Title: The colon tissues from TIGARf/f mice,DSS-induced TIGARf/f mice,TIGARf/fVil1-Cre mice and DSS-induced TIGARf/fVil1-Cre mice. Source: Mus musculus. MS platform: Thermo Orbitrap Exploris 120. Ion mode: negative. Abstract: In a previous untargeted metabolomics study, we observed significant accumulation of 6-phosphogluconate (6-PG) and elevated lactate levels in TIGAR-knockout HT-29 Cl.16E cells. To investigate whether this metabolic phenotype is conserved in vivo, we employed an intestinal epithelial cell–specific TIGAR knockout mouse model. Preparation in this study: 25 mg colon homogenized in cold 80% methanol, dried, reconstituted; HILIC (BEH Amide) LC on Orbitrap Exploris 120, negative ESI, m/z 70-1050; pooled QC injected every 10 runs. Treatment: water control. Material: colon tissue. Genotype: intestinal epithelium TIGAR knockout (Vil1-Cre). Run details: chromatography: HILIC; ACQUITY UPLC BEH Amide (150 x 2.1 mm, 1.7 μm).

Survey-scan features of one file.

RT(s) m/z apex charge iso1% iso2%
769 171.1390 1.9e5 - - -
769 278.9973 1.4e5 - - -
770 223.0724 2.6e5 - - -
771 269.1396 2.5e5 - - -
771 112.9856 5.9e5 - - -
773 257.1394 2.3e5 - - -
773 85.0043 1.0e6 - - -
774 407.3275 3.0e5 1 29 -
774 115.0765 1.7e5 - - -
775 206.1631 2.3e5 - - -
775 171.1027 2.1e5 - - -
776 284.2676 3.5e5 - - -
776 249.1496 8.9e5 - - -
776 227.2017 4.2e5 - - -
776 199.1703 3.4e5 - - -
776 326.1877 5.5e5 - - -
776 157.1234 4.7e5 - - -
776 129.0557 2.0e5 - - -
776 269.2486 1.5e5 - - -
776 473.2821 1.3e5 1 38 -
777 337.3113 2.2e5 - - -
777 250.1531 1.6e5 - - -
778 241.2173 1.9e5 - - -
778 121.0295 1.7e5 - - -
779 144.1111 1.4e5 - - -
780 117.9287 4.4e5 - - -
780 76.9700 3.9e5 - - -
780 242.1762 2.1e5 - - -
780 281.2486 2.1e5 - - -
780 438.9230 1.5e5 - - -
782 85.0043 8.6e5 - - -
782 112.9861 5.3e5 - - -
783 298.1296 4.2e5 - - -
784 120.0316 3.7e5 - - -
784 93.0094 1.9e5 - - -
784 450.3334 1.8e5 - - -
785 155.0325 1.8e5 - - -
786 94.9806 1.1e6 - - -
787 78.9189 2.4e5 - - -
791 225.1108 4.4e5 - - -
792 119.0170 1.1e6 - - -
792 111.0200 1.8e5 - - -
792 115.0401 1.6e5 - - -
793 360.9454 3.0e5 - - -
793 186.1135 2.5e5 - - -
793 456.8427 1.7e5 1 42 -
793 314.9278 7.9e5 - - -
793 117.9287 5.3e5 - - -
793 254.9610 2.3e5 - - -
793 442.9487 1.6e5 - - -
793 518.8715 1.5e5 - - -
794 396.8761 2.9e5 1 23 -
794 336.9098 7.7e5 1 19 12
794 358.8910 2.6e5 1 19 -
794 414.8866 1.7e5 - - -
794 496.8356 1.4e5 - - -
794 358.9455 5.5e5 - - -
794 124.0016 4.0e5 - - -
794 276.9430 3.5e5 - - -
795 396.9305 1.9e5 - - -
795 440.8949 1.6e5 - - -
795 418.9126 2.9e5 1 25 -
795 440.9488 2.5e5 - - -
796 119.0170 6.0e5 - - -
798 117.9287 5.2e5 - - -
799 119.0170 6.3e5 - - -
799 112.9856 5.5e5 - - -
800 114.9341 2.8e5 - - -
800 73.0295 4.8e5 - - -
801 120.0316 3.7e5 - - -
801 244.8972 4.1e5 - - -
802 85.0043 1.0e6 - - -
802 198.9043 3.1e5 - - -
803 112.9856 5.9e5 - - -
803 117.9287 5.5e5 - - -
807 119.0170 5.8e5 - - -
809 112.9861 5.0e5 - - -
810 119.0170 5.6e5 - - -
812 119.9470 3.2e5 - - -
812 119.0170 5.4e5 - - -
812 117.9287 5.3e5 - - -
814 119.0170 5.4e5 - - -
814 85.0043 1.1e6 - - -
815 119.0170 5.8e5 - - -
815 119.9470 3.5e5 - - -
816 117.9287 5.4e5 - - -
817 119.9470 3.5e5 - - -
818 119.0170 5.6e5 - - -
821 119.0170 5.4e5 - - -
822 117.9287 5.4e5 - - -
822 119.9470 3.7e5 - - -
825 120.0316 3.4e5 - - -
826 119.9470 3.8e5 - - -
826 112.9861 5.1e5 - - -
828 117.9287 5.4e5 - - -
828 119.0170 5.4e5 - - -
829 119.9470 3.8e5 - - -
831 119.9470 3.8e5 - - -
832 117.9287 5.2e5 - - -
834 117.9287 5.5e5 - - -
839 119.9470 4.0e5 - - -
841 119.0170 5.4e5 - - -
841 119.9470 4.0e5 - - -
844 119.9470 3.9e5 - - -
846 117.9287 5.8e5 - - -
846 119.0170 4.9e5 - - -
846 119.9470 3.8e5 - - -
847 119.9470 3.9e5 - - -
848 119.0170 5.3e5 - - -
852 119.0170 4.8e5 - - -
855 117.9287 5.8e5 - - -
858 117.9287 5.4e5 - - -
860 119.0170 4.9e5 - - -
861 119.9470 4.2e5 - - -
862 117.9287 5.6e5 - - -
862 119.0170 4.9e5 - - -
866 117.9287 5.8e5 - - -
866 119.0170 4.8e5 - - -
867 119.0170 4.9e5 - - -
869 119.9470 4.1e5 - - -
871 119.9470 3.8e5 - - -
872 117.9287 6.1e5 - - -
874 119.0170 4.6e5 - - -
874 119.9470 3.8e5 - - -
876 119.9470 4.1e5 - - -
877 119.0170 4.7e5 - - -
878 117.9287 5.8e5 - - -
881 119.9470 4.2e5 - - -
881 114.9341 2.9e5 - - -
881 117.9287 6.0e5 - - -
883 119.0170 4.9e5 - - -
888 119.9470 4.0e5 - - -
889 117.9287 6.3e5 - - -
890 119.9470 4.1e5 - - -
894 117.9287 6.4e5 - - -
897 117.9287 6.2e5 - - -
